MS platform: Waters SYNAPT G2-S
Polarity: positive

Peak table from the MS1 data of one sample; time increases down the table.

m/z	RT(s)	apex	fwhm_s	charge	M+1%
284.331	670	3.6e2	148	-	-
175.124	670	3.4e2	40	-	-
385.295	670	3.3e2	23	-	-
327.250	670	3.3e2	124	-	-
788.590	670	3.1e2	51	-	-
120.082	670	2.7e2	36	-	-
520.821	670	2.5e2	33	-	-
159.099	670	2.3e2	28	-	-
255.058	670	2.3e2	31	-	-
269.208	670	2.2e2	56	-	-
566.887	675	7.7e2	112	-	-
370.869	675	4.7e2	40	-	-
287.147	675	4.2e2	129	-	-
286.952	675	3.7e2	172	-	-
179.118	675	3.7e2	64	-	-
396.874	675	3.3e2	64	-	-
166.134	675	3.0e2	61	-	-
277.106	675	2.8e2	48	-	-
533.218	675	2.6e2	31	-	-
391.156	675	2.6e2	36	-	-
329.156	675	2.0e2	44	-	-
367.152	678	5.5e2	25	-	-
153.114	678	3.7e2	88	-	-
228.232	678	3.2e2	28	-	-
126.067	678	2.4e2	89	-	-
619.910	683	2.3e3	15	-	-
317.121	683	2.2e3	248	-	-
122.925	683	1.4e3	105	-	-
243.121	683	1.1e3	160	-	-
606.465	683	1.1e3	15	-	-
271.152	683	1.1e3	245	-	-
498.900	683	8.7e2	81	-	-
650.848	683	7.7e2	92	-	-
167.080	683	4.2e2	152	-	-
360.363	683	3.9e2	132	-	-
250.179	683	3.4e2	99	-	-
207.098	683	3.0e2	33	-	-
124.076	683	2.5e2	56	-	-
100.076	683	2.4e2	40	-	-
277.102	683	2.4e2	33	-	-
180.066	683	2.1e2	44	-	-
149.108	686	5.0e2	204	-	-
134.072	686	4.3e2	318	-	-
189.052	686	3.7e2	163	-	-
188.119	686	3.4e2	63	-	-
257.100	686	3.4e2	108	-	-
332.213	686	2.7e2	40	-	-
787.576	686	2.5e2	28	-	-
206.129	686	2.5e2	23	-	-
208.133	686	2.0e2	20	-	-
106.066	686	1.9e2	43	-	-
582.857	690	7.5e2	40	-	-
191.130	690	5.1e2	84	-	-
190.134	690	4.7e2	132	-	-
350.253	690	3.9e2	28	-	-
792.770	690	3.4e2	120	-	-
353.210	690	3.2e2	92	-	-
289.070	690	3.0e2	56	-	-
395.238	690	2.2e2	23	-	-
802.804	695	4.6e2	44	-	-
761.585	695	3.5e2	28	-	-
410.847	698	5.0e2	56	-	-
350.267	698	3.8e2	31	-	-
761.567	698	3.3e2	41	-	-
429.318	698	2.9e2	140	-	-
113.072	698	2.8e2	40	-	-
382.316	703	5.9e2	76	-	-
297.236	703	4.2e2	41	-	-
147.092	703	4.2e2	107	-	-
493.122	703	3.9e2	36	-	-
161.108	703	3.7e2	44	-	-
611.188	703	3.6e2	51	-	-
166.110	703	3.4e2	120	-	-
291.156	703	3.0e2	51	-	-
231.084	703	2.5e2	36	-	-
302.166	703	2.5e2	31	-	-
308.206	703	2.3e2	61	-	-
132.079	703	1.9e2	31	-	-
373.121	706	1.5e3	48	1	27
174.128	706	1.2e3	245	-	-
315.178	706	1.1e3	107	-	-
425.134	706	6.4e2	41	-	-
139.087	706	4.4e2	120	-	-
325.143	706	4.0e2	25	-	-
349.183	706	4.0e2	25	-	-
376.217	706	3.7e2	40	-	-
448.887	706	3.7e2	100	-	-
624.847	706	3.3e2	87	-	-
766.756	706	2.4e2	56	-	-
136.049	706	2.2e2	33	-	-
122.097	711	1.7e3	232	-	-
514.870	711	8.2e2	25	-	-
389.093	711	4.9e2	48	-	-
845.696	711	3.2e2	140	-	-
104.071	711	2.8e2	56	-	-
789.600	711	2.4e2	44	-	-
685.202	711	2.1e2	23	-	-
218.140	711	2.0e2	44	-	-
201.074	714	1.3e3	248	-	-
162.103	714	8.4e2	133	-	-
